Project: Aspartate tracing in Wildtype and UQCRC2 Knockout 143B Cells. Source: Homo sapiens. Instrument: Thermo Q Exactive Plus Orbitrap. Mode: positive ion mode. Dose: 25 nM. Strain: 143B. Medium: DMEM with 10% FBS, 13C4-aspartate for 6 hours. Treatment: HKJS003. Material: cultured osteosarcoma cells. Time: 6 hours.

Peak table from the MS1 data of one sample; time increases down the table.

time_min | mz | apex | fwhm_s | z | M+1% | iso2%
7.78 | 161.092 | 7.0e4 | 12 | - | - | -
7.78 | 141.006 | 6.8e4 | 9 | - | - | -
7.78 | 257.124 | 6.1e4 | 13 | - | - | -
7.78 | 271.226 | 5.4e4 | 61 | - | - | -
7.78 | 325.143 | 2.7e4 | 17 | - | - | -
7.81 | 191.102 | 5.2e4 | 7 | - | - | -
7.81 | 134.117 | 4.6e4 | 73 | - | - | -
7.83 | 212.084 | 2.0e5 | 19 | - | - | -
7.83 | 182.009 | 7.0e4 | 86 | - | - | -
7.83 | 375.198 | 6.7e4 | 9 | - | - | -
7.85 | 157.097 | 1.3e5 | 16 | - | - | -
7.85 | 148.076 | 5.8e4 | 20 | - | - | -
7.85 | 178.071 | 5.6e4 | 6 | - | - | -
7.85 | 73.029 | 5.4e4 | 76 | - | - | -
7.88 | 221.018 | 1.9e5 | 19 | - | - | -
7.93 | 666.130 | 2.0e5 | 16 | - | - | -
7.93 | 262.605 | 1.7e5 | 13 | - | - | -
7.95 | 97.076 | 1.5e5 | 24 | - | - | -
7.95 | 318.077 | 1.5e5 | 9 | - | - | -
7.95 | 71.073 | 9.9e4 | 17 | - | - | -
7.97 | 385.153 | 2.1e5 | 16 | - | - | -
7.97 | 433.087 | 1.4e5 | 10 | - | - | -
8.00 | 338.083 | 2.4e5 | 16 | - | - | -
8.00 | 251.016 | 1.6e5 | 11 | - | - | -
8.00 | 344.072 | 1.5e5 | 16 | - | - | -
8.00 | 573.158 | 1.3e5 | 14 | - | - | -
8.00 | 105.104 | 1.1e5 | 11 | - | - | -
8.00 | 436.083 | 1.1e5 | 11 | - | - | -
8.00 | 86.095 | 1.0e5 | 16 | - | - | -
8.04 | 211.962 | 2.3e5 | 16 | - | - | -
8.04 | 338.050 | 2.1e5 | 20 | - | - | -
8.07 | 499.056 | 2.4e5 | 13 | - | - | -
8.07 | 715.062 | 2.0e5 | 13 | - | - | -
8.07 | 335.094 | 1.6e5 | 16 | - | - | -
8.07 | 444.056 | 1.5e5 | 13 | - | - | -
8.09 | 446.158 | 2.4e5 | 16 | - | - | -
8.09 | 389.179 | 2.3e5 | 10 | - | - | -
8.09 | 446.053 | 2.0e5 | 13 | - | - | -
8.09 | 177.043 | 1.2e5 | 7 | - | - | -
8.12 | 713.065 | 2.4e5 | 16 | - | - | -
8.12 | 501.053 | 2.2e5 | 13 | - | - | -
8.12 | 717.059 | 1.3e5 | 10 | - | - | -
8.12 | 132.088 | 8.8e4 | 11 | - | - | -
8.14 | 114.055 | 1.4e5 | 13 | - | - | -
8.14 | 179.040 | 9.9e4 | 9 | - | - | -
8.14 | 161.096 | 9.2e4 | 14 | - | - | -
8.14 | 152.107 | 7.6e4 | 14 | - | - | -
8.16 | 111.075 | 1.7e5 | 34 | - | - | -
8.16 | 131.118 | 1.4e5 | 13 | - | - | -
8.16 | 164.092 | 7.9e4 | 6 | - | - | -
8.19 | 284.079 | 2.1e5 | 11 | - | - | -
8.19 | 73.790 | 1.9e5 | 6 | - | - | -
8.19 | 349.117 | 1.1e5 | 10 | - | - | -
8.19 | 247.973 | 1.0e5 | 7 | - | - | -
8.19 | 564.050 | 9.1e4 | 10 | - | - | -
8.19 | 157.074 | 8.5e4 | 16 | - | - | -
8.19 | 389.345 | 8.2e4 | 11 | - | - | -
8.19 | 98.097 | 7.8e4 | 24 | - | - | -
8.21 | 212.087 | 2.3e5 | 6 | - | - | -
8.21 | 428.036 | 1.4e5 | 10 | - | - | -
8.21 | 93.045 | 1.3e5 | 32 | - | - | -
8.21 | 524.057 | 1.3e5 | 14 | - | - | -
8.21 | 196.126 | 1.1e5 | 33 | - | - | -
8.21 | 187.096 | 1.0e5 | 27 | - | - | -
8.21 | 194.077 | 9.8e4 | 7 | - | - | -
8.21 | 114.111 | 9.3e4 | 34 | - | - | -
8.21 | 141.006 | 5.3e4 | 9 | - | - | -
8.24 | 212.084 | 1.8e5 | 10 | - | - | -
8.24 | 192.039 | 1.2e5 | 13 | - | - | -
8.24 | 237.163 | 1.0e5 | 39 | - | - | -
8.24 | 339.107 | 9.7e4 | 6 | - | - | -
8.24 | 178.058 | 9.3e4 | 13 | - | - | -
8.24 | 186.106 | 9.3e4 | 10 | - | - | -
8.24 | 168.069 | 8.9e4 | 7 | - | - | -
8.24 | 115.095 | 7.7e4 | 7 | - | - | -
8.24 | 272.186 | 7.4e4 | 11 | - | - | -
8.26 | 150.026 | 1.8e5 | 11 | - | - | -
8.26 | 331.110 | 1.3e5 | 10 | - | - | -
8.26 | 159.100 | 1.2e5 | 32 | - | - | -
8.26 | 271.143 | 1.1e5 | 21 | - | - | -
8.26 | 172.133 | 6.9e4 | 13 | - | - | -
8.28 | 130.062 | 2.2e5 | 21 | - | - | -
8.28 | 225.053 | 1.6e5 | 21 | - | - | -
8.28 | 240.143 | 7.8e4 | 16 | - | - | -
8.28 | 235.205 | 6.0e4 | 13 | - | - | -
8.31 | 279.093 | 1.4e5 | 41 | - | - | -
8.31 | 157.097 | 1.1e5 | 24 | - | - | -
8.31 | 84.039 | 1.1e5 | 14 | - | - | -
8.31 | 186.123 | 8.8e4 | 19 | - | - | -
8.31 | 124.076 | 7.3e4 | 29 | - | - | -
8.31 | 139.988 | 6.0e4 | 14 | - | - | -
8.33 | 371.046 | 2.1e5 | 10 | - | - | -
8.33 | 461.183 | 1.7e5 | 10 | - | - | -
8.33 | 337.096 | 1.5e5 | 13 | - | - | -
8.33 | 272.171 | 1.5e5 | 17 | - | - | -
8.33 | 133.057 | 1.3e5 | 14 | - | - | -
8.33 | 125.071 | 1.2e5 | 16 | - | - | -
8.33 | 495.134 | 1.2e5 | 7 | - | - | -
8.33 | 190.107 | 1.2e5 | 17 | - | - | -
8.33 | 136.112 | 1.1e5 | 24 | - | - | -
8.33 | 132.089 | 1.1e5 | 27 | - | - | -
8.33 | 280.162 | 9.9e4 | 33 | - | - | -
8.33 | 350.062 | 9.6e4 | 7 | - | - | -
8.33 | 169.054 | 9.2e4 | 10 | - | - | -
8.33 | 358.065 | 8.7e4 | 13 | - | - | -
8.33 | 445.163 | 6.5e4 | 10 | - | - | -
8.36 | 286.237 | 1.6e5 | 36 | - | - | -
8.36 | 351.059 | 1.1e5 | 10 | - | - | -
8.38 | 244.165 | 1.4e5 | 23 | - | - | -
8.38 | 246.181 | 1.0e5 | 9 | - | - | -
8.38 | 244.022 | 8.0e4 | 16 | - | - | -
8.38 | 163.075 | 7.5e4 | 30 | - | - | -
8.38 | 105.045 | 6.8e4 | 21 | - | - | -
8.38 | 127.087 | 6.3e4 | 30 | - | - | -
8.40 | 95.013 | 1.9e5 | 13 | - | - | -
8.40 | 169.985 | 1.8e5 | 7 | - | - | -
8.40 | 210.072 | 1.5e5 | 19 | - | - | -
8.40 | 328.010 | 1.3e5 | 10 | - | - | -
8.40 | 113.060 | 1.2e5 | 11 | - | - | -
8.40 | 279.101 | 1.2e5 | 40 | - | - | -
8.40 | 193.122 | 1.0e5 | 30 | - | - | -
8.40 | 145.134 | 6.5e4 | 14 | - | - | -
8.40 | 235.080 | 6.4e4 | 14 | - | - | -
8.43 | 112.087 | 1.4e5 | 24 | - | - | -
8.43 | 297.242 | 1.3e5 | 29 | - | - | -
8.43 | 107.061 | 1.2e5 | 16 | - | - | -
8.43 | 84.019 | 8.9e4 | 16 | - | - | -
8.45 | 111.055 | 1.8e5 | 7 | - | - | -
8.45 | 84.037 | 1.4e5 | 14 | - | - | -
8.45 | 440.128 | 1.3e5 | 7 | - | - | -
8.45 | 202.180 | 1.2e5 | 30 | - | - | -
8.45 | 277.199 | 8.7e4 | 27 | - | - | -
8.45 | 116.062 | 8.7e4 | 30 | - | - | -
8.45 | 300.201 | 8.4e4 | 10 | - | - | -
8.45 | 158.081 | 7.9e4 | 14 | - | - | -
8.47 | 193.133 | 1.1e5 | 31 | - | - | -
8.47 | 398.032 | 1.1e5 | 10 | - | - | -
8.47 | 272.091 | 9.5e4 | 6 | - | - | -
8.47 | 146.081 | 7.7e4 | 9 | - | - | -
8.50 | 161.096 | 8.2e4 | 16 | - | - | -
8.50 | 256.263 | 6.2e4 | 9 | - | - | -
8.50 | 139.075 | 4.7e4 | 6 | - | - | -
8.52 | 773.075 | 1.5e5 | 7 | - | - | -
8.52 | 227.113 | 1.4e5 | 11 | - | - | -
8.52 | 172.169 | 1.2e5 | 30 | - | - | -
8.52 | 647.133 | 8.5e4 | 6 | - | - | -
8.52 | 139.988 | 5.9e4 | 7 | - | - | -
8.52 | 154.086 | 5.4e4 | 7 | - | - | -
8.55 | 82.014 | 1.6e5 | 29 | - | - | -
8.55 | 108.012 | 1.4e5 | 16 | - | - | -
8.55 | 251.069 | 1.1e5 | 19 | - | - | -
8.55 | 523.047 | 6.6e4 | 7 | - | - | -
8.55 | 116.107 | 4.8e4 | 7 | - | - | -
8.57 | 166.086 | 1.3e5 | 21 | - | - | -
8.57 | 251.036 | 1.3e5 | 6 | - | - | -
8.57 | 148.003 | 1.2e5 | 11 | - | - | -
8.57 | 232.169 | 1.2e5 | 34 | - | - | -
8.57 | 683.132 | 1.1e5 | 7 | - | - | -
8.57 | 156.102 | 9.0e4 | 13 | - | - | -
8.57 | 180.102 | 8.1e4 | 16 | - | - | -
8.57 | 208.133 | 7.3e4 | 9 | - | - | -
8.57 | 233.076 | 6.7e4 | 9 | - | - | -
8.57 | 149.096 | 5.9e4 | 7 | - | - | -
8.57 | 127.021 | 4.7e4 | 7 | - | - | -
8.59 | 86.060 | 1.7e5 | 13 | - | - | -
8.59 | 333.176 | 1.7e5 | 11 | - | - | -
8.59 | 298.096 | 1.5e5 | 14 | - | - | -
8.59 | 156.990 | 1.1e5 | 20 | - | - | -
8.59 | 144.138 | 1.1e5 | 30 | - | - | -
8.59 | 115.964 | 9.1e4 | 20 | - | - | -
8.59 | 144.065 | 8.2e4 | 7 | - | - | -
8.59 | 172.146 | 7.6e4 | 10 | - | - | -
8.59 | 455.074 | 7.3e4 | 6 | - | - | -
8.59 | 170.117 | 7.0e4 | 7 | - | - | -
8.59 | 125.038 | 6.8e4 | 7 | - | - | -
8.59 | 183.101 | 6.6e4 | 6 | - | - | -
8.62 | 519.178 | 2.4e5 | 10 | - | - | -
8.62 | 100.076 | 1.7e5 | 21 | - | - | -
8.62 | 152.107 | 7.5e4 | 11 | - | - | -
8.64 | 615.173 | 2.1e5 | 11 | - | - | -
8.64 | 72.045 | 1.5e5 | 17 | - | - | -
8.64 | 97.065 | 1.1e5 | 14 | - | - | -
8.64 | 428.274 | 9.7e4 | 11 | - | - | -
8.64 | 87.092 | 8.7e4 | 34 | - | - | -
8.64 | 77.022 | 7.4e4 | 9 | - | - | -
8.67 | 162.022 | 2.3e5 | 14 | - | - | -
8.67 | 87.044 | 2.2e5 | 23 | - | - | -
8.67 | 263.049 | 1.3e5 | 6 | - | - | -
8.67 | 331.069 | 1.2e5 | 6 | - | - | -
8.67 | 81.070 | 7.4e4 | 11 | - | - | -
8.67 | 138.091 | 7.2e4 | 23 | - | - | -
8.69 | 291.064 | 2.2e5 | 11 | - | - | -
8.69 | 314.268 | 1.1e5 | 17 | - | - | -
8.69 | 123.080 | 1.1e5 | 40 | - | - | -
8.76 | 120.102 | 1.2e5 | 17 | - | - | -
8.78 | 166.026 | 1.7e5 | 14 | - | - | -
8.81 | 91.784 | 2.1e5 | 14 | - | - | -
8.81 | 198.088 | 1.8e5 | 16 | - | - | -
8.81 | 592.159 | 1.7e5 | 6 | - | - | -
8.81 | 107.049 | 1.3e5 | 20 | - | - | -
